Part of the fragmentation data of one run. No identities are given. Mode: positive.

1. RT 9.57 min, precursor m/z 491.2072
{489.3645, 4} {489.2794, 3} {488.1078, 7} {469.8091, 5} {458.1126, 5}
{359.8028, 4} {344.9088, 4} {316.7770, 6} {305.1238, 5} {288.0672, 6}
{287.0851, 18} {286.0763, 40} {280.3120, 3} {276.7981, 4} {267.2733, 3}
{230.1285, 8} {229.1232, 7} {228.1191, 100} {201.8592, 6} {184.2188, 4}
{183.2182, 9} {158.0170, 7}

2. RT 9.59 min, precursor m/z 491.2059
{489.3342, 21} {488.4221, 10} {471.7814, 9} {470.7746, 8} {453.2272, 14}
{423.0128, 11} {400.9258, 15} {381.7494, 12} {357.9909, 8} {328.0989, 16}
{290.0807, 19} {288.0756, 19} {287.2180, 9} {287.1159, 6} {286.0775, 53}
{284.0604, 35} {278.0421, 11} {264.0556, 8} {229.1196, 11} {228.1191, 100}
{80.9702, 11} {80.9410, 11}

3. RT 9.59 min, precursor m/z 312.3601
{312.3590, 100} {310.3120, 11} {271.2168, 15} {244.9142, 22} {228.1201, 40}
{134.0709, 3} {82.9460, 12}

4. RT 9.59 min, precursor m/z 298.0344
{296.2968, 61} {296.1472, 52} {263.0569, 51} {262.1200, 82} {262.0560, 43}
{258.0299, 63} {249.0060, 33} {232.0427, 58} {222.0716, 100} {217.9702, 98}
{215.8863, 19} {211.1221, 62} {194.9712, 86} {188.9863, 11} {175.9826, 77}

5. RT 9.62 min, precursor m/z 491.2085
{445.2906, 9} {373.2024, 12} {372.8660, 9} {320.0324, 11} {302.2555, 8}
{288.9755, 10} {288.0721, 14} {287.1192, 5} {287.0867, 6} {286.9635, 13}
{286.2527, 4} {286.0779, 49} {236.0231, 13} {230.1284, 15} {228.1194, 100}
{226.1033, 9} {218.8690, 9} {210.0967, 5} {178.8183, 3} {111.1170, 16}

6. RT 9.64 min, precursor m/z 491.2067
{489.3422, 10} {465.0447, 9} {435.2383, 13} {431.8619, 15} {401.7624, 4}
{399.9188, 2} {367.1689, 13} {365.2537, 14} {365.1283, 20} {360.3143, 8}
{356.9973, 5} {341.9775, 16} {318.7859, 9} {301.9119, 21} {288.9146, 3}
{288.0764, 17} {286.1181, 16} {286.0760, 78} {285.2850, 11} {285.1236, 5}
{228.1196, 100} {221.1197, 13} {183.2087, 16} {97.1031, 21}

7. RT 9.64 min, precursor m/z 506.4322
{469.1839, 60} {468.2142, 47} {468.1107, 36} {467.2062, 52} {464.9990, 32}
{447.3860, 70} {439.9535, 29} {425.9192, 43} {421.9246, 34} {401.9907, 33}
{325.0507, 37} {314.8102, 34} {284.3313, 43} {283.2703, 30} {282.2820, 97}
{280.0708, 49} {265.1844, 32} {264.0512, 30} {262.0549, 100} {260.0357, 27}
{254.2421, 37} {230.0321, 41} {228.1151, 27} {226.0769, 33} {205.0530, 34}
{184.2110, 84} {183.2067, 62} {82.9874, 33}

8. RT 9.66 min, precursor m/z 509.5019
{509.5001, 100} {507.3344, 17} {507.2244, 8} {506.5284, 8} {471.1729, 9}
{470.3791, 8} {469.3833, 12} {469.3406, 11} {469.1750, 8} {448.3995, 11}
{326.3080, 10} {307.0551, 13} {300.3042, 10} {299.3173, 9} {282.2738, 22}
{266.1927, 9} {265.2025, 10} {260.0259, 9} {254.2434, 23} {246.0417, 12}
{243.2427, 21} {228.1175, 8} {226.2187, 13} {192.1405, 12} {183.2126, 20}
{128.1493, 13} {114.1381, 11} {82.9881, 11}

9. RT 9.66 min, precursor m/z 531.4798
{531.4871, 100} {529.4614, 12} {527.5085, 13} {493.0795, 32} {471.7387, 29}
{453.0900, 10} {451.8031, 10} {363.8150, 21} {359.7914, 17} {331.2187, 14}
{327.1373, 19} {251.2483, 14} {242.8101, 16} {241.0087, 19} {230.9709, 20}
{228.1159, 56} {178.9618, 19} {149.0172, 27} {123.0797, 23}

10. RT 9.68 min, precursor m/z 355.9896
{320.0122, 23} {319.0172, 21} {298.0434, 16} {285.0167, 13} {268.9804, 12}
{260.0478, 9} {244.0445, 12} {242.0907, 12} {230.1323, 15} {228.1193, 100}
{224.0181, 23} {199.0709, 22} {159.9448, 19} {149.0725, 16} {140.1403, 18}
{117.9557, 10}

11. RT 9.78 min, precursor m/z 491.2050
{489.4146, 3} {471.0235, 4} {465.7644, 4} {444.0072, 8} {397.9407, 6}
{336.1582, 10} {318.7858, 6} {296.9421, 7} {289.0761, 5} {288.0685, 27}
{287.1627, 7} {286.0732, 59} {285.8876, 5} {272.7999, 9} {270.1298, 8}
{263.0551, 6} {230.1215, 6} {229.1226, 14} {228.1176, 100} {206.1357, 6}
{199.9953, 4} {191.9815, 10} {170.8656, 10} {140.0703, 13} {98.9837, 5}

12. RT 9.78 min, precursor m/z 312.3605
{312.3613, 100} {310.3158, 10} {294.2341, 11} {272.9688, 10} {229.1268, 13}
{228.1232, 47} {225.1114, 12} {143.9648, 19}

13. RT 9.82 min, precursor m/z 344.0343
{267.1078, 6} {229.1211, 6} {228.1199, 100} {226.0970, 5} {202.0386, 10}
{180.1062, 6} {106.0533, 10}

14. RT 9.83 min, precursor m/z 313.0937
{311.2534, 32} {293.2444, 36} {273.0957, 18} {258.2156, 50} {255.0672, 29}
{253.1606, 29} {228.1224, 100} {197.0824, 38} {187.1113, 21}

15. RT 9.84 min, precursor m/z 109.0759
{109.0754, 100} {98.9472, 15}

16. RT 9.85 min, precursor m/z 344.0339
{305.9782, 5} {288.1437, 6} {270.0975, 10} {258.2061, 6} {239.1032, 7}
{229.1171, 10} {228.1192, 100} {226.0996, 11} {221.8786, 8}

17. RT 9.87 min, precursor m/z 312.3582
{312.3609, 100} {310.3004, 12} {309.9509, 3} {301.0158, 11} {296.2428, 12}
{255.1580, 8} {254.1671, 18} {239.9648, 11} {228.1177, 33} {159.0645, 6}
{131.9563, 13} {80.9473, 15}

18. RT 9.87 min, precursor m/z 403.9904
{359.3480, 9} {353.1430, 7} {304.0181, 16} {249.9163, 8} {230.0449, 10}
{229.1687, 7} {229.1304, 8} {228.1203, 100} {209.0994, 13} {149.0226, 9}

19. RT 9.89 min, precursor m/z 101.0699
{101.0704, 100} {100.0748, 16}

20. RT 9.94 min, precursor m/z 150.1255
{150.1282, 100} {147.9824, 15} {146.9672, 10} {137.9954, 13} {133.0702, 10}
{126.8970, 4} {123.0984, 2} {123.0782, 12} {122.0910, 9} {109.0719, 24}
{106.9554, 8} {95.0602, 15} {93.0571, 11} {82.9417, 12} {80.9482, 13}

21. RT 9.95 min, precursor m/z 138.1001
{138.1023, 100} {80.9476, 4}

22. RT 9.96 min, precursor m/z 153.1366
{153.1406, 100} {123.9564, 4} {119.9370, 7} {113.9575, 5} {113.1053, 5}
{82.9474, 3}

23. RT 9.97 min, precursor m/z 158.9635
{158.9664, 16} {156.9971, 32} {141.9555, 41} {140.9599, 21} {135.9646, 7}
{128.9489, 21} {124.9557, 14} {118.9418, 28} {117.9574, 24} {116.9706, 19}
{115.9789, 100} {114.9820, 5} {98.0032, 24} {97.9701, 28}

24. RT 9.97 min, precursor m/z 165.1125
{165.1110, 100} {160.9699, 9} {153.9547, 15} {149.0806, 8} {144.9604, 8}
{140.9775, 16} {138.9649, 19} {137.9644, 24} {135.9784, 16} {129.9715, 12}
{128.9677, 16} {128.9388, 4} {125.9862, 13} {125.0910, 11} {116.9525, 10}
{115.9610, 4} {110.0782, 14} {84.9592, 22}

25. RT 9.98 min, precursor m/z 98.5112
{97.0101, 34} {90.9441, 42} {90.0074, 45} {89.9248, 43} {89.0036, 48}
{87.9980, 40} {87.0061, 100} {86.9349, 32} {84.9582, 23} {83.9966, 35}
{82.9963, 88} {81.9308, 34} {79.0019, 65}

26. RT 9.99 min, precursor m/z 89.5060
{88.0050, 18} {87.0031, 100} {83.9984, 3} {82.9969, 15} {78.9997, 4}
{77.9985, 39}

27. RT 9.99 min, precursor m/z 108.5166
{99.9470, 24} {99.9274, 8} {99.0473, 3} {99.0140, 18} {98.0127, 40}
{97.0151, 15} {89.0088, 27} {88.9461, 11} {87.0046, 60} {77.9990, 100}
{77.0071, 3}

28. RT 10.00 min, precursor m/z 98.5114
{97.0066, 27} {90.9476, 26} {88.9386, 8} {88.0026, 49} {87.0555, 6}
{87.0029, 100} {82.9997, 31} {78.9999, 33} {77.9997, 45}

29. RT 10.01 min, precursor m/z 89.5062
{88.0038, 16} {87.0043, 100} {83.9996, 4} {82.9953, 29} {77.9992, 49}

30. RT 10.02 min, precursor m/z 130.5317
{126.9588, 21} {120.9655, 12} {119.9754, 11} {115.9612, 20} {114.1114, 13}
{111.0213, 27} {110.0096, 31} {107.9502, 21} {103.9625, 24} {101.9664, 26}
{98.9560, 44} {90.9033, 100}

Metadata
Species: Homo sapiens
Acquired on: maXis
Preparation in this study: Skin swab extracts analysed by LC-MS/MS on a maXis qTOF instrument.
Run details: material: skin swab extract
Dataset: skin swabs
